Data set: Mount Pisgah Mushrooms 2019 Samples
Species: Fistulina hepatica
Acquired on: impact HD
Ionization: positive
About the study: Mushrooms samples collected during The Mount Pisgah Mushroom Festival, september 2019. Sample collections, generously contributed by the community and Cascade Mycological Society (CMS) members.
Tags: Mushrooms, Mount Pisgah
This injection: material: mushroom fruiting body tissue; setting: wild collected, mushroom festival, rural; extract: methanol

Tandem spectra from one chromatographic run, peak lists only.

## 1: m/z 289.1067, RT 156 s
(272.080 0.06); (226.071 0.10); (216.085 0.30); (210.074 0.12);
(198.074 0.05); (182.078 0.09); (181.114 0.06); (180.062 0.25);
(174.068 0.12); (171.079 0.11); (170.077 1.00); (168.061 0.20);
(156.059 0.09); (153.117 0.06); (146.096 0.11); (146.038 0.05);
(120.056 0.10); (86.068 0.09)

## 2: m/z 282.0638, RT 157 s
(255.071 0.05); (254.068 0.36); (237.059 0.15); (236.056 1.00);
(190.047 0.18)

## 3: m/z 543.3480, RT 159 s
(500.186 0.14); (327.132 0.14); (312.217 0.38); (312.181 0.17);
(232.114 0.73); (217.104 0.13); (215.123 0.14); (215.086 0.30);
(213.143 0.22); (201.105 0.14); (199.127 0.94); (185.146 0.21);
(171.129 0.61); (171.095 0.13); (161.072 1.00); (144.043 0.46);
(86.068 0.45); (72.051 0.18)

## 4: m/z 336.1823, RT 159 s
(207.099 0.06); (192.083 0.12); (180.085 0.28); (180.057 0.09);
(172.092 0.08); (166.066 0.29); (159.058 0.07); (149.037 0.07);
(144.079 0.06); (144.059 0.09); (143.096 0.62); (132.058 0.06);
(131.059 0.09); (120.056 1.00); (110.047 0.23); (86.069 0.10);
(72.051 0.34); (70.035 0.11)

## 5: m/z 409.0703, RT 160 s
(327.041 0.06); (318.058 0.15); (317.056 1.00); (301.057 0.06);
(300.048 0.15); (299.044 0.89); (274.035 0.06); (272.051 0.09);
(271.048 0.50); (243.051 0.06); (120.056 0.06)

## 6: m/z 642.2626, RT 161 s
(642.268 0.12); (375.151 0.12); (368.139 0.17); (366.167 0.13);
(365.164 0.42); (352.140 0.33); (351.100 0.27); (245.099 0.31);
(243.104 0.15); (242.099 1.00); (226.101 0.18); (215.122 0.16);
(201.107 0.16); (201.071 0.12); (187.126 0.12); (127.016 0.13);
(86.032 0.12); (70.035 0.12)

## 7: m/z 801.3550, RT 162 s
(801.354 1.00); (675.321 0.25); (546.247 0.13); (545.243 0.44);
(513.215 0.27); (419.208 0.35); (387.180 0.29); (383.137 0.10);
(369.169 0.10); (290.131 0.09); (289.128 0.71); (257.100 0.68);
(226.102 0.10); (163.087 0.33); (131.058 0.50); (127.015 0.13);
(113.046 0.13); (86.032 0.12)

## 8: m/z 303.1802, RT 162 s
(288.111 0.13); (287.126 0.27); (259.130 0.04); (234.060 0.31);
(218.064 0.06); (206.064 0.07); (204.048 0.04); (171.118 0.05);
(158.039 0.06); (156.058 0.05); (145.084 0.06); (144.080 1.00);
(142.101 0.05); (135.094 0.05); (120.056 0.05); (86.068 0.06);
(84.052 0.27)

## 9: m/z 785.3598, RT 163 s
(785.359 1.00); (659.326 0.19); (530.251 0.15); (529.248 0.44);
(513.217 0.10); (497.221 0.20); (403.213 0.23); (387.180 0.14);
(371.185 0.19); (289.128 0.13); (274.136 0.11); (273.133 0.79);
(257.099 0.32); (242.100 0.12); (241.104 0.15); (196.079 0.26);
(131.058 0.22); (127.016 0.10)

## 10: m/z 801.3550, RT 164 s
(801.354 1.00); (675.319 0.17); (546.243 0.08); (545.242 0.31);
(514.222 0.08); (513.217 0.26); (419.209 0.28); (387.180 0.25);
(383.138 0.26); (369.168 0.10); (355.142 0.13); (289.128 0.36);
(257.099 0.28); (229.104 0.32); (226.102 0.09); (163.087 0.19);
(131.058 0.18); (86.032 0.08)

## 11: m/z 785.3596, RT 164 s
(785.360 1.00); (659.325 0.15); (529.247 0.35); (513.213 0.14);
(498.219 0.18); (497.221 0.17); (403.214 0.20); (387.183 0.16);
(371.188 0.18); (368.137 0.26); (275.111 0.19); (273.132 0.67);
(257.099 0.21); (242.100 0.79); (229.102 0.16); (196.080 0.18);
(131.058 0.25); (127.015 0.20)

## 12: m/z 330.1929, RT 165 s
(330.193 0.05); (313.166 0.05); (259.151 0.06); (219.118 0.24);
(217.138 0.06); (201.105 0.08); (199.163 0.18); (173.109 0.26);
(163.066 0.18); (132.079 0.22); (130.084 0.04); (129.079 0.48);
(87.071 0.04); (86.068 1.00); (84.052 0.27)

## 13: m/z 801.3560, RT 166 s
(801.354 0.95); (675.317 0.13); (566.130 0.24); (546.246 0.16);
(545.245 0.54); (513.217 0.27); (419.208 0.23); (387.179 0.15);
(369.169 0.14); (290.130 0.17); (289.128 1.00); (257.099 0.39);
(242.099 0.34); (229.103 0.31); (226.102 0.13); (201.105 0.14);
(131.059 0.25); (127.016 0.15)

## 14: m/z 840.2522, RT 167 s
(840.251 0.24); (714.218 0.09); (584.140 0.13); (568.133 0.06);
(567.131 0.29); (566.129 1.00); (564.134 0.07); (539.136 0.08);
(538.134 0.33)

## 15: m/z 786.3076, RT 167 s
(786.307 0.07); (660.272 0.08); (643.265 0.07); (642.262 0.17);
(624.251 0.06); (516.227 0.13); (498.216 0.11); (369.141 0.06);
(368.138 0.27); (275.111 0.15); (243.102 0.12); (242.099 1.00);
(226.103 0.04); (224.088 0.07); (131.058 0.07); (127.015 0.06)

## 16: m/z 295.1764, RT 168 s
(295.177 1.00); (293.160 0.37); (293.118 0.31); (277.106 0.02);
(276.098 0.03); (249.120 0.02); (248.117 0.08); (247.105 0.02);
(176.047 0.02); (167.057 0.02); (151.001 0.02); (145.078 0.02);
(127.089 0.01); (120.057 0.06); (93.042 0.02); (86.068 0.02);
(84.051 0.02); (81.043 0.03)

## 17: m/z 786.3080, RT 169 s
(786.307 0.07); (660.272 0.09); (643.266 0.05); (642.262 0.15);
(624.251 0.05); (516.227 0.12); (498.216 0.11); (369.141 0.05);
(368.138 0.28); (275.112 0.15); (243.102 0.11); (242.099 1.00);
(226.104 0.05); (224.087 0.07); (196.090 0.05); (131.059 0.08);
(127.015 0.06)

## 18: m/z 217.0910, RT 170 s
(217.091 0.06); (173.061 0.50); (156.080 0.07); (156.028 0.08);
(155.049 1.00); (137.036 0.08); (131.061 0.11); (128.033 0.09);
(127.051 0.21); (119.063 0.08); (115.029 0.07); (113.035 0.19);
(111.019 0.66); (105.041 0.06); (101.033 0.20); (99.015 0.10);
(91.027 0.09); (83.021 0.42)

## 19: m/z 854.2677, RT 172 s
(854.268 0.20); (728.234 0.08); (598.156 0.08); (568.134 0.06);
(567.132 0.28); (566.130 1.00); (564.134 0.06); (539.137 0.07);
(538.134 0.26)

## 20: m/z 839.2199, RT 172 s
(839.221 1.00); (837.229 0.07); (714.194 0.24); (713.185 0.61);
(711.191 0.06); (696.184 0.11); (695.173 0.37); (584.136 0.07);
(583.111 0.10); (582.125 0.07); (569.141 0.06); (567.128 0.09);
(566.114 0.33); (565.098 0.80); (538.105 0.18); (537.102 0.57);
(354.041 0.10); (264.111 0.06)

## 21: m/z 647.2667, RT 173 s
(335.102 0.09); (335.010 0.06); (265.113 0.18); (264.110 1.00);
(236.114 0.23); (137.001 0.11); (100.086 0.29)

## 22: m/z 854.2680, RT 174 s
(854.265 0.20); (729.240 0.04); (728.233 0.13); (598.159 0.10);
(568.132 0.08); (567.130 0.32); (566.129 1.00); (564.136 0.08);
(539.141 0.06); (538.135 0.28); (536.141 0.04)

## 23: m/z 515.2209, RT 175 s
(265.113 0.15); (264.110 1.00); (237.116 0.05); (236.114 0.36);
(137.001 0.35); (101.089 0.05); (100.086 0.56)

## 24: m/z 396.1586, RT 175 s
(265.114 0.06); (264.110 0.33); (236.113 0.26); (217.032 0.09);
(201.105 0.10); (138.004 0.10); (137.000 1.00); (125.073 0.04);
(120.056 0.30); (116.046 0.06); (105.043 0.08); (101.090 0.06);
(100.085 0.88); (86.068 0.14); (70.035 0.05)

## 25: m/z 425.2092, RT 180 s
(425.209 1.00); (423.192 0.01); (294.164 0.01); (293.162 0.04);
(277.161 0.01); (275.148 0.01); (267.147 0.01); (219.101 0.01);
(211.130 0.01); (183.131 0.02); (180.084 0.01); (155.097 0.01);
(152.047 0.01); (129.081 0.01); (125.073 0.02); (120.056 0.04);
(86.068 0.02); (70.034 0.01)

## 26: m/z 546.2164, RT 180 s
(414.171 0.07); (283.124 0.04); (282.121 0.25); (269.052 0.07);
(267.143 0.08); (264.109 0.05); (147.098 0.06); (146.096 0.76);
(138.005 0.07); (137.001 1.00); (100.085 0.10); (86.068 0.05)

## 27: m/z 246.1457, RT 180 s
(246.146 0.56); (215.121 0.09); (214.117 1.00); (172.093 0.19);
(155.064 0.21); (145.054 0.21); (125.072 0.06); (112.062 0.07);
(109.002 0.04); (103.028 0.08); (84.053 0.04); (70.035 0.70)

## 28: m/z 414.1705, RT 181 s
(282.122 0.07); (229.140 0.10); (221.113 0.09); (183.132 0.07);
(176.088 0.14); (170.040 0.07); (166.064 0.12); (158.097 0.47);
(147.098 0.07); (146.095 0.52); (137.000 1.00); (129.079 0.07);
(120.056 0.37); (116.047 0.08); (100.086 0.15); (86.068 0.09);
(84.052 0.08); (70.035 0.08)

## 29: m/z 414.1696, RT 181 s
(147.099 0.05); (146.096 0.60); (138.004 0.08); (137.001 1.00);
(100.086 0.18)

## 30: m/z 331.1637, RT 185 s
(331.163 1.00); (283.097 0.02); (217.139 0.04); (199.113 0.09);
(185.111 0.03); (175.128 0.03); (171.071 0.02); (158.116 0.02);
(157.112 0.21); (147.098 0.03); (146.095 0.24); (144.058 0.09);
(135.093 0.03); (125.072 0.05); (119.060 0.02); (109.075 0.02);
(87.073 0.01); (86.068 0.23)
